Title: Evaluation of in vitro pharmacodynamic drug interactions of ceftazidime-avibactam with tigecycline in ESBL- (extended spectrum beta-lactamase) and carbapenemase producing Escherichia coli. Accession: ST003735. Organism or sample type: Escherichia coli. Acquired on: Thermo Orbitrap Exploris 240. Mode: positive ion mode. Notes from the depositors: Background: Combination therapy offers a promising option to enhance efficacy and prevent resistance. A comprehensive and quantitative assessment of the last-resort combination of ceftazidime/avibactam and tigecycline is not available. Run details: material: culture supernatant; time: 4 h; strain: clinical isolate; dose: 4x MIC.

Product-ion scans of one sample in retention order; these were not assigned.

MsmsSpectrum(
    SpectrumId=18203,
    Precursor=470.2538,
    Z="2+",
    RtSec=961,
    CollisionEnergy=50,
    mass=np.array([724.0696, 535.4651, 239.5163, 228.4183]),
    RelativeIntensity=np.array([152, 140, 136, 1000])
)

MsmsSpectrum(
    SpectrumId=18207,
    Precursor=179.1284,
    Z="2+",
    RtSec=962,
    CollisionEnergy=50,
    mass=np.array([147.1129, 130.0862, 129.1022, 84.0807, 72.0807, 56.0493]),
    RelativeIntensity=np.array([103, 107, 66, 1000, 158, 42])
)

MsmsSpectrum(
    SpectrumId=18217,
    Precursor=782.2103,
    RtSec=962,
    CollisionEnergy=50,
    mass=np.array([228.4185, 172.2311, 161.1840, 144.3665, 86.1805]),
    RelativeIntensity=np.array([1000, 155, 176, 169, 183])
)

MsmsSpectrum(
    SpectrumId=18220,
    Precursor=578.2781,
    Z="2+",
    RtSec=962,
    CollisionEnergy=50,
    mass=np.array([984.4442, 615.0880, 578.2790, 228.4175, 199.5955, 170.6825, 127.0864]),
    RelativeIntensity=np.array([155, 129, 493, 1000, 128, 132, 134])
)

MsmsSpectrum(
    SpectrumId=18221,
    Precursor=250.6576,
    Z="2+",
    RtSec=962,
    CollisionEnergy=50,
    mass=np.array([228.4180, 166.0617, 130.0497, 129.1023, 110.0712, 102.0552, 86.0962, 84.0807, 84.0444, 56.0495]),
    RelativeIntensity=np.array([359, 46, 55, 105, 281, 52, 190, 1000, 150, 43])
)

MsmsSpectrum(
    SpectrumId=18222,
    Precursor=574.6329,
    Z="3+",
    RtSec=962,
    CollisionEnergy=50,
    mass=np.array([1710.1715, 776.1184, 228.4487, 228.3996, 163.4612]),
    RelativeIntensity=np.array([468, 348, 550, 1000, 373])
)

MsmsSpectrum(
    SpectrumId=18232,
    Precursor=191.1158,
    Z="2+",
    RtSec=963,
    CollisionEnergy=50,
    mass=np.array([344.0021, 246.5188, 228.4367, 228.4110, 217.1124, 156.0770, 151.9090, 144.6888, 110.0715, 104.9664, 84.0806, 70.0650, 65.4348, 51.4598]),
    RelativeIntensity=np.array([199, 205, 179, 308, 175, 454, 172, 174, 475, 208, 250, 1000, 204, 203])
)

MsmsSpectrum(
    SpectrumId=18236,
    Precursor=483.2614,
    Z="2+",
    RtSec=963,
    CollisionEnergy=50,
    mass=np.array([794.7170, 694.4684, 481.2513, 358.6172, 336.2459, 228.4337, 228.4012, 159.9109, 154.3282]),
    RelativeIntensity=np.array([304, 292, 544, 230, 308, 1000, 850, 271, 257])
)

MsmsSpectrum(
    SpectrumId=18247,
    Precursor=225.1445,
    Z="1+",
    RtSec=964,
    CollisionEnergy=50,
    mass=np.array([168.0683, 122.0812, 111.0552, 104.0708, 86.0965, 84.0445, 58.0652, 56.0494]),
    RelativeIntensity=np.array([579, 592, 321, 688, 661, 796, 1000, 376])
)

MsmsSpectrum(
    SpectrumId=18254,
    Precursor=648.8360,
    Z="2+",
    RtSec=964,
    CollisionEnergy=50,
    mass=np.array([1077.2820, 395.9278, 228.4333, 228.4008]),
    RelativeIntensity=np.array([234, 248, 1000, 945])
)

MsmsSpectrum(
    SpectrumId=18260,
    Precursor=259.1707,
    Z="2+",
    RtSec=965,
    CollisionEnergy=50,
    mass=np.array([130.0499, 129.1022, 102.0548, 86.0963, 84.0807, 84.0443, 56.0494]),
    RelativeIntensity=np.array([51, 144, 60, 183, 1000, 165, 48])
)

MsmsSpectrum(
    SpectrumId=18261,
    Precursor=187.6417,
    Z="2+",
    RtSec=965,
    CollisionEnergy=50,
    mass=np.array([228.4106, 147.1130, 130.0862, 129.1023, 84.0807, 72.0807, 70.0652, 56.0495]),
    RelativeIntensity=np.array([65, 99, 104, 65, 1000, 161, 64, 41])
)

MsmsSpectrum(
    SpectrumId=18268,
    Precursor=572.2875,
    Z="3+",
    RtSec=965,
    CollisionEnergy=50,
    mass=np.array([432.2213, 420.9185, 335.7044, 299.5340, 228.4177, 178.5051]),
    RelativeIntensity=np.array([142, 146, 132, 144, 1000, 135])
)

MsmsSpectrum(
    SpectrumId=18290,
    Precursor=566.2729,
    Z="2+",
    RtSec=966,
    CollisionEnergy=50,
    mass=np.array([1131.5394, 958.6582, 743.2094, 706.7781, 529.7546, 420.4629, 228.4175, 194.2359, 183.6364, 152.2824, 129.1027]),
    RelativeIntensity=np.array([41, 46, 52, 44, 47, 42, 1000, 47, 43, 41, 46])
)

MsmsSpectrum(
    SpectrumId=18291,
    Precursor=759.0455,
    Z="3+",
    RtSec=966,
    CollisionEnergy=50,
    mass=np.array([1594.1661, 988.9663, 911.4329, 399.3427, 232.7103, 228.4176, 189.8143]),
    RelativeIntensity=np.array([161, 144, 184, 118, 150, 1000, 134])
)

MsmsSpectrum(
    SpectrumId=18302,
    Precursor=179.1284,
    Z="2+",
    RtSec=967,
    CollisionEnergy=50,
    mass=np.array([228.4280, 228.3973, 147.1133, 130.0861, 115.9844, 84.0806, 75.5503, 73.6951, 72.0808]),
    RelativeIntensity=np.array([252, 88, 117, 156, 51, 1000, 57, 51, 179])
)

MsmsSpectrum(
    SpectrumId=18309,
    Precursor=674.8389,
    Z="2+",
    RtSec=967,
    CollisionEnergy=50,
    mass=np.array([1220.1196, 268.4630, 228.4171, 185.1420, 154.1467, 146.7530]),
    RelativeIntensity=np.array([142, 134, 1000, 130, 138, 121])
)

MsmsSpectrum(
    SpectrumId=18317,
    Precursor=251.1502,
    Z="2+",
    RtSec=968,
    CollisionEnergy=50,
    mass=np.array([251.1500, 228.4040, 223.1569, 178.1333, 166.0613, 129.1021, 110.0711, 86.0964, 85.0849, 84.0807, 84.0445, 83.0602, 82.0526, 70.0651]),
    RelativeIntensity=np.array([469, 86, 74, 186, 112, 113, 1000, 237, 52, 645, 74, 60, 87, 86])
)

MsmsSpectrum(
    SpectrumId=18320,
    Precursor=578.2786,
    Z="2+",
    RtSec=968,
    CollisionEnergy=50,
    mass=np.array([578.2820, 228.4420, 228.4178, 207.1192, 127.0869]),
    RelativeIntensity=np.array([437, 193, 1000, 161, 253])
)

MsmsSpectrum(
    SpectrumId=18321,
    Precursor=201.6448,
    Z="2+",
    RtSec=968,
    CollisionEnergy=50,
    mass=np.array([303.2138, 228.4406, 228.4099, 175.1194, 129.1026, 116.0705, 84.0807, 73.0843, 72.0807, 70.0651, 60.0556, 55.0542]),
    RelativeIntensity=np.array([63, 41, 328, 162, 41, 60, 365, 54, 1000, 128, 73, 234])
)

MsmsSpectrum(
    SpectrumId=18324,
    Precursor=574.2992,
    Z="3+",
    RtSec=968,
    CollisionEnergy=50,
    mass=np.array([1344.1866, 1104.8682, 380.7986, 228.4101, 169.8609, 159.7561]),
    RelativeIntensity=np.array([264, 259, 244, 1000, 262, 241])
)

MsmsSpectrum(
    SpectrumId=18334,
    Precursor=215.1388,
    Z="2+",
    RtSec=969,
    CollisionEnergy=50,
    mass=np.array([228.4081, 70.0650]),
    RelativeIntensity=np.array([52, 1000])
)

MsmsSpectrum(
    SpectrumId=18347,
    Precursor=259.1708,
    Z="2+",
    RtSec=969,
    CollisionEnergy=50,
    mass=np.array([228.4371, 228.4057, 130.0500, 129.1019, 102.0551, 86.0963, 84.0807, 84.0443, 69.0695, 56.0496]),
    RelativeIntensity=np.array([73, 146, 62, 158, 81, 145, 1000, 147, 41, 45])
)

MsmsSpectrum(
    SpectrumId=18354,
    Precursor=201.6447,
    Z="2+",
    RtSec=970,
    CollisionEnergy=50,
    mass=np.array([336.6803, 282.4801, 228.4256, 175.3275, 125.1199, 122.4620, 121.8344, 112.0770, 86.0965, 84.0808]),
    RelativeIntensity=np.array([206, 205, 1000, 202, 201, 197, 205, 213, 699, 263])
)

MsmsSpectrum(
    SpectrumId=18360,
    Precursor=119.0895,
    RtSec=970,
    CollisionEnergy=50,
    mass=np.array([103.0539, 77.0164, 73.0841, 72.0806]),
    RelativeIntensity=np.array([569, 400, 1000, 355])
)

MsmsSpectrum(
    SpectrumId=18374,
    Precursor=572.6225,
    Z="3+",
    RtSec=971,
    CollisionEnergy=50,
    mass=np.array([1545.9011, 1020.0662, 803.9546, 730.3831, 419.9238, 339.9436, 284.7846, 247.6599, 246.3563, 241.6684, 228.4391, 228.4076, 189.5816]),
    RelativeIntensity=np.array([122, 147, 112, 105, 120, 109, 95, 101, 96, 115, 250, 1000, 103])
)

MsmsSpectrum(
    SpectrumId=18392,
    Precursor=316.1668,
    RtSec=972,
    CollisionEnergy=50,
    mass=np.array([228.4260, 164.0481, 74.7261, 72.0805, 70.0651]),
    RelativeIntensity=np.array([1000, 152, 136, 165, 648])
)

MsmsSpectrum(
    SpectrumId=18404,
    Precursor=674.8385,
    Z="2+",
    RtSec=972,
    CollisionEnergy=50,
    mass=np.array([750.1840, 674.8383, 610.8033, 293.1971, 228.4175, 217.4566, 197.1028, 171.0759, 165.1454, 143.0815]),
    RelativeIntensity=np.array([130, 847, 161, 167, 1000, 130, 281, 257, 129, 195])
)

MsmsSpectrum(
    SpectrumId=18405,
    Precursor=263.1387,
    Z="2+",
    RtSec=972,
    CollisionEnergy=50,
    mass=np.array([228.4174, 86.0965, 70.0650]),
    RelativeIntensity=np.array([211, 63, 1000])
)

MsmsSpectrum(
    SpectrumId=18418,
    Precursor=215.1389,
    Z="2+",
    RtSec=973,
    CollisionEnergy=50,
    mass=np.array([70.0650]),
    RelativeIntensity=np.array([1000])
)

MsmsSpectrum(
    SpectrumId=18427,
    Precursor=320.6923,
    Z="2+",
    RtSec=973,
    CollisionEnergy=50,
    mass=np.array([237.6737, 228.4086, 171.4045, 152.7210, 130.0007, 129.1025, 110.0712, 105.9845, 95.0828, 84.0806, 80.6687, 79.5567, 76.8853, 75.1915]),
    RelativeIntensity=np.array([163, 609, 161, 140, 178, 212, 896, 173, 143, 1000, 146, 165, 137, 167])
)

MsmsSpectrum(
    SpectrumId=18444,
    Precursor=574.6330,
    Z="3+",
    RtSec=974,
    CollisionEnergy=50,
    mass=np.array([1563.8414, 796.3383, 703.6066, 647.0103, 532.4162, 447.3485, 263.3211, 228.4427, 228.4176, 216.5561, 205.4702]),
    RelativeIntensity=np.array([102, 98, 82, 100, 84, 102, 91, 100, 1000, 93, 105])
)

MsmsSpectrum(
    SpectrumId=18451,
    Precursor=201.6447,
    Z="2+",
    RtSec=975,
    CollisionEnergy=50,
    mass=np.array([373.3532, 303.2128, 300.5238, 239.9867, 228.4074, 175.1185, 139.1694, 123.1548, 84.0806, 82.4753, 72.0807, 70.0651, 60.0558, 55.0542]),
    RelativeIntensity=np.array([83, 166, 97, 102, 224, 191, 76, 84, 406, 83, 1000, 162, 82, 321])
)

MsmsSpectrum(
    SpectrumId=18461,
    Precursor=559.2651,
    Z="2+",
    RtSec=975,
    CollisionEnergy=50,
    mass=np.array([1113.1615, 427.6506, 398.3576, 228.4249, 129.1029]),
    RelativeIntensity=np.array([506, 466, 445, 1000, 495])
)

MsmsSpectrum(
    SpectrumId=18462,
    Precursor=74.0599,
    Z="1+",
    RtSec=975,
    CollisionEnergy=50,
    mass=np.array([59.0675]),
    RelativeIntensity=np.array([1000])
)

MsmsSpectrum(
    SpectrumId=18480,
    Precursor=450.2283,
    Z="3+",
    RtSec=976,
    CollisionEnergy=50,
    mass=np.array([1039.1853, 584.3558, 228.4349, 228.4022, 196.8661, 183.4185]),
    RelativeIntensity=np.array([178, 160, 752, 1000, 166, 160])
)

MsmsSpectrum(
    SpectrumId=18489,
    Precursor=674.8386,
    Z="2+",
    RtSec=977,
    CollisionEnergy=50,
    mass=np.array([1135.5521, 1075.0701, 674.8383, 652.3268, 610.8133, 376.9008, 228.4340, 228.4015, 202.3353, 197.1041, 183.0804, 171.0777, 143.0813]),
    RelativeIntensity=np.array([148, 115, 1000, 160, 166, 112, 361, 448, 100, 273, 111, 170, 145])
)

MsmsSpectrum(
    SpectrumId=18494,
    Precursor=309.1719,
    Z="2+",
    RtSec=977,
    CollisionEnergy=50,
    mass=np.array([432.2210, 228.4177, 223.6422, 175.1197, 164.2287, 129.1023, 102.0546, 84.0807, 84.0446, 71.1849, 70.0650]),
    RelativeIntensity=np.array([267, 1000, 99, 166, 122, 682, 111, 993, 194, 89, 214])
)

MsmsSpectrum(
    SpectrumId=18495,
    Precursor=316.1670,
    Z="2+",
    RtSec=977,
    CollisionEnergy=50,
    mass=np.array([405.4557, 391.8411, 228.4218, 195.3395, 142.7330, 94.2382, 88.8209, 72.0807, 70.0653]),
    RelativeIntensity=np.array([211, 237, 815, 213, 224, 250, 201, 295, 1000])
)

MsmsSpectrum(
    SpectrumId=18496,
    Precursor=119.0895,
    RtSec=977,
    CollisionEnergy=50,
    mass=np.array([98.0849, 73.0841, 65.8147, 59.8471, 48.3006, 45.5346]),
    RelativeIntensity=np.array([416, 1000, 346, 407, 417, 349])
)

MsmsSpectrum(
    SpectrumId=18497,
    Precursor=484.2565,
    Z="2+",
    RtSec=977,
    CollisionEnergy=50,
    mass=np.array([734.8358, 692.9960, 484.2614, 228.4256, 184.5845, 152.5012, 136.1700]),
    RelativeIntensity=np.array([224, 214, 227, 1000, 217, 206, 181])
)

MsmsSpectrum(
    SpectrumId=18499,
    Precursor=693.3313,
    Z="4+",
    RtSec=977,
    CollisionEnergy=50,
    mass=np.array([1592.6735, 1463.1105, 295.5494, 228.4365, 228.4042]),
    RelativeIntensity=np.array([169, 147, 125, 566, 1000])
)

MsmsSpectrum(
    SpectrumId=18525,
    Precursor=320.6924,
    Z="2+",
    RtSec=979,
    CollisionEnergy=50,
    mass=np.array([408.4959, 228.4228, 223.1563, 178.1340, 172.8595, 130.0870, 129.1028, 128.3175, 110.0710, 89.5049, 84.0807, 83.0603]),
    RelativeIntensity=np.array([104, 214, 125, 170, 92, 133, 369, 86, 914, 84, 1000, 119])
)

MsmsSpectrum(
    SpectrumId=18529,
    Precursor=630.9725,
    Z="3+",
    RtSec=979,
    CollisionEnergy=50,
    mass=np.array([1247.1241, 910.9940, 759.8952, 228.4275, 228.3960]),
    RelativeIntensity=np.array([113, 100, 122, 1000, 247])
)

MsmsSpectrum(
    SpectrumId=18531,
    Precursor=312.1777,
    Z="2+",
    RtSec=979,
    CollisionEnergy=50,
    mass=np.array([419.3318, 397.4043, 312.1788, 235.1185, 228.4114, 186.0256, 175.1188, 116.0707, 112.0871, 110.0712, 83.0602, 70.0650]),
    RelativeIntensity=np.array([56, 56, 138, 68, 231, 53, 351, 130, 70, 1000, 99, 337])
)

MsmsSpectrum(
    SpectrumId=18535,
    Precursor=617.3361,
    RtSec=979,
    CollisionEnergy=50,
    mass=np.array([617.3312, 129.1021, 84.0808, 70.0652, 66.0156]),
    RelativeIntensity=np.array([576, 531, 1000, 617, 260])
)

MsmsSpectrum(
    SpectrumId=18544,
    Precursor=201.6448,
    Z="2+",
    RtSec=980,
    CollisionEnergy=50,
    mass=np.array([228.4279, 228.3979, 193.8336, 84.0809, 74.4315, 72.0807, 70.0650, 66.5240]),
    RelativeIntensity=np.array([1000, 274, 207, 778, 181, 840, 508, 183])
)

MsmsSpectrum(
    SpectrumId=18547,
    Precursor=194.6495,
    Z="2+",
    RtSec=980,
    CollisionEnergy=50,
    mass=np.array([384.3537, 228.4382, 228.4062, 135.0444, 134.4714, 95.6477, 84.0807, 70.0650, 61.8602, 60.6522, 57.9986, 54.0283, 53.7143, 52.8501]),
    RelativeIntensity=np.array([119, 324, 1000, 145, 113, 112, 929, 142, 103, 121, 110, 112, 112, 93])
)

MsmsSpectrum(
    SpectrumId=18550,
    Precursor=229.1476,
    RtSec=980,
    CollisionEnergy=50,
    mass=np.array([84.0807, 70.0650]),
    RelativeIntensity=np.array([50, 1000])
)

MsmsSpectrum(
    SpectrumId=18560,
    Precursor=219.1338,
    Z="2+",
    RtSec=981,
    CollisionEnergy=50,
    mass=np.array([228.4209, 107.1187, 86.0966, 84.0810, 74.0600, 72.0807, 71.5852, 64.0415, 60.0441, 56.0494]),
    RelativeIntensity=np.array([619, 168, 501, 439, 1000, 245, 173, 155, 770, 237])
)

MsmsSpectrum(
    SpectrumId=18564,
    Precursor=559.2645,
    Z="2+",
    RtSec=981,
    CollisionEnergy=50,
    mass=np.array([586.2610, 228.4176, 228.3910, 133.6032, 130.0882, 118.7190]),
    RelativeIntensity=np.array([58, 1000, 109, 59, 76, 67])
)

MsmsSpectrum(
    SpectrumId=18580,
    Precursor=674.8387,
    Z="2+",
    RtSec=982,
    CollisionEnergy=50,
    mass=np.array([929.9375, 674.8447, 610.8126, 228.4310, 228.3997, 146.1325]),
    RelativeIntensity=np.array([142, 1000, 249, 601, 307, 139])
)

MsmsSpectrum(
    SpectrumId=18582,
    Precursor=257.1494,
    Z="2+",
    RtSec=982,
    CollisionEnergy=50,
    mass=np.array([228.4355, 228.4048, 183.1178, 129.1022, 98.0962, 98.0602, 84.2360, 84.0809, 70.0652, 59.1621]),
    RelativeIntensity=np.array([188, 447, 84, 133, 1000, 361, 87, 332, 128, 87])
)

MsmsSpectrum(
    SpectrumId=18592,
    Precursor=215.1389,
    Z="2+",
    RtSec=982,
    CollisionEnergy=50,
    mass=np.array([215.1393, 70.0650]),
    RelativeIntensity=np.array([45, 1000])
)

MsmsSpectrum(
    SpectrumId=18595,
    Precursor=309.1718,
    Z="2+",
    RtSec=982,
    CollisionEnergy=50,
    mass=np.array([548.4888, 494.8828, 432.2207, 355.7723, 228.4176, 219.4927, 129.1023, 84.0806, 70.0650]),
    RelativeIntensity=np.array([132, 163, 253, 135, 1000, 170, 694, 957, 322])
)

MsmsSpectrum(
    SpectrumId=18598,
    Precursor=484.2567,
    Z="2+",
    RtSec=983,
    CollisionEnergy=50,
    mass=np.array([954.7881, 717.9821, 327.8009, 319.5516, 228.4336, 228.4014, 175.0596, 146.9967, 133.1979, 114.2442]),
    RelativeIntensity=np.array([256, 208, 207, 197, 1000, 936, 194, 203, 187, 190])
)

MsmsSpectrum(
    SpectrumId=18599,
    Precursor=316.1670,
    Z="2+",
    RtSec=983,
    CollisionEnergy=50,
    mass=np.array([620.3714, 325.1227, 293.5069, 278.0126, 228.4365, 228.4056, 124.9428, 116.0709, 115.0863, 107.8675, 72.0808, 70.0649, 69.9112]),
    RelativeIntensity=np.array([197, 194, 168, 179, 316, 1000, 183, 261, 196, 206, 265, 885, 172])
)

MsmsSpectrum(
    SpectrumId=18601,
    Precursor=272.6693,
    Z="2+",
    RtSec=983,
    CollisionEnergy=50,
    mass=np.array([324.2451, 228.4370, 228.4059, 197.4203, 112.0865, 100.0599, 84.0806, 72.0807, 70.0650, 60.0556]),
    RelativeIntensity=np.array([122, 162, 535, 97, 164, 94, 250, 272, 1000, 217])
)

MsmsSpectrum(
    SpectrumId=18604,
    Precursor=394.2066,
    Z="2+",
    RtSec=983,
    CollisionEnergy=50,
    mass=np.array([736.7487, 473.8448, 228.4501, 228.4290, 228.3805, 201.4741, 178.6038, 171.7562, 154.9954, 129.1025, 121.8902, 95.2900, 84.0809]),
    RelativeIntensity=np.array([350, 374, 367, 485, 337, 297, 327, 342, 290, 420, 343, 335, 1000])
)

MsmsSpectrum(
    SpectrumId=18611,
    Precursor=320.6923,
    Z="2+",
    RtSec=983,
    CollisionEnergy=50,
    mass=np.array([571.6320, 228.4015, 223.1540, 186.9078, 178.1340, 153.7537, 129.1029, 117.7345, 110.5434, 110.0713, 105.4901, 84.0807, 83.0604, 68.8224]),
    RelativeIntensity=np.array([108, 226, 153, 99, 143, 118, 273, 113, 99, 747, 103, 1000, 117, 99])
)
